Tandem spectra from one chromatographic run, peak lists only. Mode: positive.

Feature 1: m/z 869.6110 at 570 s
{"productMz": [869.610,307.258,306.246,701.476,305.242,866.627,206.084,551.337,118.087,309.275,399.206,569.806,865.534,853.589,311.289,466.933,591.392,286.138], "i": [100,4,3,2,2,2,2,1,1,1,1,1,1,1,1,1,1,1]}

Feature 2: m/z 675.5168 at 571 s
{"productMz": [675.518,335.221,391.244,336.219,672.501,673.414,309.272,341.306,342.308,95.086,673.534,671.494,102.061,349.206,437.223,177.118,133.089,313.171], "i": [100,32,14,14,7,6,5,5,4,4,4,3,3,3,3,3,3,3]}

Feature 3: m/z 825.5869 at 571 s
{"productMz": [825.585,309.280,723.506,307.279,143.094,657.457,277.215,633.476,183.139,306.257,367.355,227.084,340.300,284.799,337.163,420.189,251.126,256.223], "i": [100,6,4,4,4,4,3,3,3,3,3,3,3,3,3,3,3,3]}

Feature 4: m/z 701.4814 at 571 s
{"productMz": [701.482,699.464,698.528,355.071,191.076,311.301,127.058,191.030,199.130,697.541,162.108,191.904,477.318,225.041,310.278,155.110,181.125,309.277], "i": [100,21,6,5,4,3,3,2,2,2,2,2,2,2,2,2,2,2]}

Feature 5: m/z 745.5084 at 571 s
{"productMz": [745.506,743.499,195.001,199.169,741.485,309.275,741.569,679.468,251.118,742.541,742.473,313.160,311.296,199.127,203.127,576.497,675.513,576.439], "i": [100,21,8,7,6,6,5,4,4,4,4,4,4,4,3,3,3,3]}

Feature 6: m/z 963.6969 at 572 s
{"productMz": [963.696,395.386,396.390,961.686,277.212,295.227,309.279,361.228,95.088,179.114,397.393,177.115,307.260,795.527,296.232,181.088,293.215,398.397], "i": [100,6,5,4,3,1,1,1,1,1,1,1,1,1,1,1,1,1]}

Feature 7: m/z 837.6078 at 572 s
{"productMz": [837.605,833.567,834.564,835.570,227.202,308.263,137.054,395.305,368.359,745.326,205.123,123.039,389.249,378.123,117.094,485.214,491.310,743.421], "i": [100,12,11,9,8,5,4,3,3,3,3,3,3,3,3,3,3,3]}

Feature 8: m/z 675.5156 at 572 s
{"productMz": [675.516,335.218,391.245,336.224,309.286,673.488,341.302,673.532,672.511,178.903,342.306,392.245,616.590,509.253,198.977,317.271,95.089,357.119], "i": [100,30,16,11,11,9,8,6,6,5,5,5,5,5,4,4,4,4]}

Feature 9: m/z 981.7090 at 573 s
{"productMz": [981.708,309.279,421.401,978.698,977.686,669.473,979.699,277.217,919.674,335.224,395.388,295.228,259.207,685.467,221.148,669.355,307.266,305.173], "i": [100,30,13,12,12,9,8,8,7,7,5,5,5,4,4,4,4,3]}

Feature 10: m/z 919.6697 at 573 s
{"productMz": [919.669,395.387,396.390,397.390,917.669,133.087], "i": [100,5,4,1,1,1]}

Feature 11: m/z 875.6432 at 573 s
{"productMz": [875.643,395.389,396.391,397.397], "i": [100,3,2,1]}

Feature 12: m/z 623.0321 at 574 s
{"productMz": [540.006,623.031,558.017,477.990,475.995,393.974,413.979,455.988,415.974,541.013,289.943,331.954,351.961,353.956,457.977,290.926,478.990,391.975], "i": [100,92,33,33,25,21,20,20,16,13,12,12,10,9,7,7,7,6]}

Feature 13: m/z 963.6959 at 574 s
{"productMz": [963.696,961.618,961.696,295.228,396.392,395.390,875.651,141.127,277.220,309.271,241.141,876.633,960.709,279.231,296.238,307.265,165.133,354.279], "i": [100,35,28,20,18,16,15,14,12,11,10,9,9,8,8,8,7,7]}

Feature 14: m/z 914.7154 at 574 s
{"productMz": [395.387,396.392,177.112,133.087,397.389], "i": [100,27,7,6,5]}

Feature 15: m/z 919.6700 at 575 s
{"productMz": [919.666,396.392,395.385,917.662,309.277,397.397,832.625,737.491,283.268,307.261,310.281,175.130,390.248,133.087,115.075,371.236,831.615,505.332], "i": [100,10,9,8,7,5,3,3,3,3,3,3,2,2,2,2,2,2]}

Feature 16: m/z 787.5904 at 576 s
{"productMz": [787.590,396.392,395.387,397.395], "i": [100,2,1,1]}

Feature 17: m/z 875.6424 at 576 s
{"productMz": [875.643,396.395,873.632,309.279,395.386,397.395,421.400,237.105,723.489,788.609,133.090,853.902,265.111,441.231,310.286,343.205,563.362,394.266], "i": [100,7,7,3,3,3,2,2,2,2,2,1,1,1,1,1,1,1]}

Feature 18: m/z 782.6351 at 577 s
{"productMz": [395.387,396.390,133.087], "i": [100,28,5]}

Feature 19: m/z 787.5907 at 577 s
{"productMz": [787.591,396.392,395.388,397.393,309.278], "i": [100,2,1,1,1]}

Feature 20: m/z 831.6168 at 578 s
{"productMz": [831.617,396.388,397.405,829.601,235.130,259.178,179.146,221.144,111.048,309.273,310.275,307.268,395.386,311.287,325.078,271.068,353.204,829.502], "i": [100,3,2,1,1,1,1,1,1,1,1,1,1,1,1,1,1,1]}

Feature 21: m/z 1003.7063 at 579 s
{"productMz": [1003.706,307.260,305.246,306.250,308.266,309.278,323.257,999.749,1001.731,1000.742,999.687], "i": [100,8,6,5,4,2,2,1,1,1,1]}

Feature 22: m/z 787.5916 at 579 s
{"productMz": [787.591,309.280,396.390,395.387,785.541,397.393,785.489,389.252,563.221,133.089,195.001,169.045,265.255,415.178,310.280,279.170,124.088,292.217], "i": [100,5,5,3,2,2,1,1,1,1,1,1,1,1,1,1,1,1]}

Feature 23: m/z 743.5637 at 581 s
{"productMz": [743.564,309.276,310.279,741.463,741.552,311.300,395.399,396.389,195.002,191.141,299.063,238.181,173.153,319.222,193.172,307.270,177.112,150.101], "i": [100,6,4,2,2,2,1,1,1,1,1,1,1,1,1,1,1,1]}

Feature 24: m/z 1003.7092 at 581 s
{"productMz": [1003.710,307.265,306.253,305.248,308.269,309.276,1001.723,999.727,185.135,219.172,310.283,307.224,117.097,157.120,633.479,201.164,324.145,295.227], "i": [100,16,9,8,5,4,3,2,2,2,2,1,1,1,1,1,1,1]}

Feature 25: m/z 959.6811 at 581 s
{"productMz": [959.681,307.263,305.247,306.252,308.262,309.276,955.733,277.215,323.257,324.255,565.221], "i": [100,5,5,4,3,2,1,1,1,1,1]}

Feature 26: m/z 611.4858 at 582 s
{"productMz": [611.485,309.278,609.407,608.409,397.396,177.116,351.205,131.088,281.307,313.277,239.145,421.216,557.546,609.473,252.187,237.115,285.016,335.260], "i": [100,4,3,2,1,1,1,1,1,1,1,1,1,1,1,1,1,1]}

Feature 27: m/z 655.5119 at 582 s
{"productMz": [655.512,309.279,310.279,357.299,283.262,653.430,311.292,137.032,413.229,138.133,653.508,425.317,202.085,397.395,504.314,315.209,141.099,281.159], "i": [100,12,3,2,2,2,2,2,2,1,1,1,1,1,1,1,1,1]}

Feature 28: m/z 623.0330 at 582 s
{"productMz": [623.033,540.007,477.988,475.994,558.018,393.968,455.989,413.977,541.007,415.973,331.957,289.943,290.927,351.960,373.967,291.942,245.936,333.948], "i": [100,93,49,33,29,21,20,18,16,14,14,8,8,7,7,7,6,6]}

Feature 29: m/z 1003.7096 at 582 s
{"productMz": [1003.710,307.261,305.248,306.250,308.264,309.274,999.752,1001.718,833.565,295.220,883.608,290.252,505.365,205.144,263.189,355.287,175.135,231.176], "i": [100,16,12,10,8,5,3,3,2,2,1,1,1,1,1,1,1,1]}

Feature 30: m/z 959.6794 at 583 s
{"productMz": [959.681,307.262,305.248,306.250,308.267,309.275,955.706,310.279,323.259,121.103,957.688,956.723], "i": [100,8,6,4,3,2,1,1,1,1,1,1]}

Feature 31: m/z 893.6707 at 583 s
{"productMz": [893.669,307.260,891.648,305.247,890.644,889.632,309.275,306.246,311.286,308.264,310.281,163.148,563.226,285.204,619.287,142.949,107.085,311.248], "i": [100,30,24,22,18,10,7,7,6,6,3,2,2,2,2,2,2,1]}

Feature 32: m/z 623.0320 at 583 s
{"productMz": [540.007,623.031,477.990,558.017,475.996,393.967,413.974,415.974,455.986,541.001,289.941,331.951,457.980,290.927,411.981,269.938,287.941,351.954], "i": [100,89,44,37,23,23,20,16,16,15,10,9,8,7,7,7,6,6]}

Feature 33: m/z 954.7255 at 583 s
{"productMz": [307.263,305.248,308.267,306.251,309.275,954.719,135.117], "i": [100,87,23,23,6,6,4]}

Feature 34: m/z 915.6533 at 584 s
{"productMz": [915.653,307.261,308.266,305.247,306.251,309.275], "i": [100,4,2,2,2,1]}

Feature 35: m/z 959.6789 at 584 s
{"productMz": [959.680,307.261,308.265,305.252,306.249,309.273,956.721,277.215,957.742,957.691,310.282,955.699,289.253,789.530,296.231,305.217,261.237,259.164], "i": [100,6,5,5,4,2,1,1,1,1,1,1,1,1,1,1,1,1]}

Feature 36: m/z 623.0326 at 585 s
{"productMz": [540.005,623.030,477.986,558.014,455.985,475.990,393.971,413.975,541.007,331.954,289.943,415.973,351.958,287.949,291.932,311.937,457.981,354.943], "i": [100,99,38,32,21,21,20,16,14,11,11,10,9,8,7,7,6,5]}

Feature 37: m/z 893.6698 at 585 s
{"productMz": [891.655,893.668,307.261,305.251,890.648,309.279,889.640,283.263,306.247,308.265,105.072,619.284,227.146,144.082], "i": [100,89,32,21,17,10,10,9,8,7,5,5,5,4]}

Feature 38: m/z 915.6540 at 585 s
{"productMz": [915.653,307.263,308.266,305.249,306.250,309.275], "i": [100,4,3,2,2,1]}

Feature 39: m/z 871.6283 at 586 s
{"productMz": [871.627,307.264,306.251,305.249,308.263,309.276,869.608], "i": [100,1,1,1,1,1,1]}

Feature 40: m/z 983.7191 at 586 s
{"productMz": [983.718,980.709,671.486,979.707,981.719,685.460,307.262,335.217,305.245,672.483,686.467,336.219,277.212,124.090,687.467,306.252,147.120,141.129], "i": [100,12,10,9,8,5,5,4,4,4,3,2,2,2,2,2,1,1]}

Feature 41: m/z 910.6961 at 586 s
{"productMz": [307.262,305.246,306.252,308.267,309.273,910.691], "i": [100,96,22,20,5,5]}

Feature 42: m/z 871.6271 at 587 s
{"productMz": [871.627,307.261,308.268,305.241,306.248,309.279,395.388], "i": [100,2,1,1,1,1,1]}

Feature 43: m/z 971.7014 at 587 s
{"productMz": [971.702,227.201,309.277,310.278,228.205,409.402,307.179,305.246,795.551,622.425,967.709,571.396,233.173,123.118,915.655,311.289,261.220,587.499], "i": [100,21,20,9,6,3,3,2,2,2,2,2,2,2,2,2,2,2]}

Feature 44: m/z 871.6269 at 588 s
{"productMz": [871.626,307.263,308.263,305.246,869.621,309.276], "i": [100,2,1,1,1,1]}

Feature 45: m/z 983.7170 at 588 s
{"productMz": [983.715,671.486,685.467,335.219,979.711,980.703,686.468,672.487,277.214,336.226,981.714,295.222,673.488,671.420,307.250,259.207,376.252,687.481], "i": [100,11,6,6,5,4,3,3,3,2,2,2,1,1,1,1,1,1]}

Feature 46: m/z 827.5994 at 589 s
{"productMz": [827.600,309.276,395.388,305.244,308.266], "i": [100,2,1,1,1]}

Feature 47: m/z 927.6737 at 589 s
{"productMz": [927.674,227.201,309.277,310.279,228.205,409.403,311.281,229.206,925.697,305.251,307.260,133.086,410.408,299.070,924.722,923.732,199.174,587.523], "i": [100,9,7,6,5,4,1,1,1,1,1,1,1,1,1,1,1,1]}

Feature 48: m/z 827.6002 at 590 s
{"productMz": [827.601,307.264,309.275,310.279,305.239,825.537,308.261,121.103], "i": [100,1,1,1,1,1,1,1]}

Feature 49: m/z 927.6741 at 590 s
{"productMz": [927.676,227.199,309.276,409.400,310.279,228.201,305.251,311.283,410.413,299.075,355.057,223.068,300.057,323.261,923.680,230.072,371.099,359.019], "i": [100,10,9,6,5,3,3,3,2,2,2,2,2,1,1,1,1,1]}

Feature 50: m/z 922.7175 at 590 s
{"productMz": [227.200,309.279,228.203,920.684,310.282,922.713,919.688,355.063,227.162,583.524], "i": [100,77,19,14,13,12,10,5,5,4]}

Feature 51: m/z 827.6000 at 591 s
{"productMz": [827.600,309.279,306.248,310.278,163.069,308.263,133.079,113.058,410.404,824.644,661.495,305.273,305.243,395.379,563.343,680.491,409.417,291.283], "i": [100,1,1,1,1,1,1,1,1,1,1,1,1,1,1,1,1,1]}

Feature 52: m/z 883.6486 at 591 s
{"productMz": [883.647,227.201,409.405,309.277,228.206,310.279,410.408,881.633,305.248,311.290,229.207], "i": [100,8,5,4,3,3,1,1,1,1,1]}

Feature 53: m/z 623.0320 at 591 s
{"productMz": [540.007,623.031,477.990,558.020,455.990,393.973,541.010,415.973,475.991,351.959,289.948,413.974,331.948,329.956,248.980,416.972,353.954,395.973], "i": [100,97,41,39,25,24,22,21,21,14,14,13,13,9,7,7,6,6]}

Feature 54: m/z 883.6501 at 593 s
{"productMz": [883.650,310.280,609.531,309.279,227.196,409.401,228.202,410.409,311.283,767.740,881.617,487.311,312.282,383.169,251.808,297.282,150.133,879.440], "i": [100,5,4,4,3,2,2,2,1,1,1,1,1,1,1,1,1,1]}

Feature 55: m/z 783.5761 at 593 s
{"productMz": [783.578,309.279,409.395,395.386,305.248,133.102,609.535,307.264,331.210,340.163,133.094,781.418,610.569,353.310,194.107,196.091,293.164,333.159], "i": [100,7,5,3,2,2,2,2,2,2,2,2,1,1,1,1,1,1]}

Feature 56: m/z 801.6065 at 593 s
{"productMz": [801.608,195.006,410.408,635.473,423.230,308.263,746.516,380.378,410.353,191.031,271.087,369.321,95.089,246.225,284.260,799.508,250.136,221.079], "i": [100,4,3,2,2,1,1,1,1,1,1,1,1,1,1,1,1,1]}

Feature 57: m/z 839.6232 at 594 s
{"productMz": [839.622,227.201,228.202,310.282,609.534,309.278,610.533,409.394,311.280,837.715,837.591,837.753,229.203], "i": [100,4,2,2,2,2,1,1,1,1,1,1,1]}

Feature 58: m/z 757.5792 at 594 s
{"productMz": [757.581,419.228,195.008,283.265,307.108,410.407,363.176,417.271,295.222,420.264,475.300,117.089,301.214,505.347,157.119,149.095,368.359,409.406], "i": [100,3,3,2,2,2,2,2,2,1,1,1,1,1,1,1,1,1]}

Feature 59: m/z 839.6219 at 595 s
{"productMz": [839.622,227.201,837.607,310.278,228.201,309.281,311.293,525.344,163.149,409.411,609.534,836.585,339.320,133.089,198.972,526.345,613.404,689.473], "i": [100,4,4,3,2,2,1,1,1,1,1,1,1,1,1,1,1,1]}

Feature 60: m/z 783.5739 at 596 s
{"productMz": [783.578,309.278,307.261,99.084,133.089,395.381,310.291,249.165,115.117,277.081,662.547,266.268,744.487,232.204,547.460,338.265,334.115,371.166], "i": [100,23,10,8,7,7,6,6,5,5,5,5,5,5,5,5,5,5]}

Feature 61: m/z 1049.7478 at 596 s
{"productMz": [1049.747,307.262,308.265,309.269,1045.796,1046.798,633.503], "i": [100,16,9,2,2,1,1]}

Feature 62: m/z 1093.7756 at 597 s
{"productMz": [1093.774,309.278,305.247,306.247,310.286,307.260,1090.821,149.132,311.284,109.100,308.264,133.086,354.306,107.062,443.370,161.136,955.698,331.259], "i": [100,15,13,4,4,3,1,1,1,1,1,1,1,1,1,1,1,1]}

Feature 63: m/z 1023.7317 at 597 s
{"productMz": [1023.732,283.261,307.261,305.245,284.267,306.245,309.275,289.249,1021.718,177.114,1019.683,311.295,1020.760,307.219,285.267,984.712,325.273,447.287], "i": [100,14,12,11,9,7,3,2,2,2,2,2,2,1,1,1,1,1]}

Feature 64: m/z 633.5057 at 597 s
{"productMz": [633.506,306.278,308.296,323.306,307.281,325.318,631.433,305.298,307.308,309.291,326.312,587.557,588.549,324.309,111.082,345.129,375.168,330.134], "i": [100,67,47,34,20,18,18,17,16,16,11,9,8,8,6,5,5,4]}

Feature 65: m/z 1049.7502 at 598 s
{"productMz": [1049.750,307.264,309.278,308.267,305.248,310.280,306.252,1046.804,1045.777,283.262,1047.725,351.290,1047.683,311.284,1047.794,333.268], "i": [100,12,7,6,4,3,1,1,1,1,1,1,1,1,1,1]}

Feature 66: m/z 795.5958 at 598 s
{"productMz": [795.593,229.105,357.296,485.351,313.268,309.278,792.506,791.624,230.114,227.205,409.406,379.238,791.567,310.288,423.306,201.182,413.316,190.073], "i": [100,3,3,3,2,2,2,2,1,1,1,1,1,1,1,1,1,1]}

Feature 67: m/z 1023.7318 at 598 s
{"productMz": [1023.736,1021.685,309.278,305.249,284.267,283.265,307.260,325.273,306.248,285.274,326.275,183.139,960.710,310.275,147.040,188.156,959.710,350.276], "i": [100,43,29,20,17,17,15,8,7,6,5,4,3,3,3,3,3,3]}

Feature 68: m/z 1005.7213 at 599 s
{"productMz": [1005.724,307.264,308.266,309.269,1001.775,1002.763,1003.726,283.261,837.604], "i": [100,13,8,2,1,1,1,1,1]}

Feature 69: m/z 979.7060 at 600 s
{"productMz": [979.706,307.265,283.262,305.245,306.251,284.264,977.733,977.669,309.282,308.262,976.777,279.238,107.089,277.220,295.232,975.745,145.093,415.342], "i": [100,13,10,8,6,5,3,2,1,1,1,1,1,1,1,1,1,1]}

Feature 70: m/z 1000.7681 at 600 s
{"productMz": [307.263,308.267,305.246,309.277,1000.769], "i": [100,22,10,10,4]}

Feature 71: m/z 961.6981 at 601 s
{"productMz": [961.697,307.263,959.715,308.266,309.272,957.739,958.737,283.260,353.230], "i": [100,10,8,6,1,1,1,1,1]}

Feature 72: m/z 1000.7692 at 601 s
{"productMz": [309.279,305.248,307.263,310.283,306.251,1000.767,308.263], "i": [100,70,26,18,14,9,6]}

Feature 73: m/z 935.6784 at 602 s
{"productMz": [935.680,283.262,307.263,284.264,305.249,306.252,309.282,109.104,933.674,308.268,933.625], "i": [100,8,6,4,4,3,1,1,1,1,1]}

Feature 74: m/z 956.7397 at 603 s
{"productMz": [307.262,308.266,309.277,305.246,956.739], "i": [100,21,16,11,5]}

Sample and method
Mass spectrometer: maXis
Study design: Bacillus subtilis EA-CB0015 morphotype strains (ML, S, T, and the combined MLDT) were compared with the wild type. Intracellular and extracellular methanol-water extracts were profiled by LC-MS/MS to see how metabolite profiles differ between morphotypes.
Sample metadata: run type: blank
Data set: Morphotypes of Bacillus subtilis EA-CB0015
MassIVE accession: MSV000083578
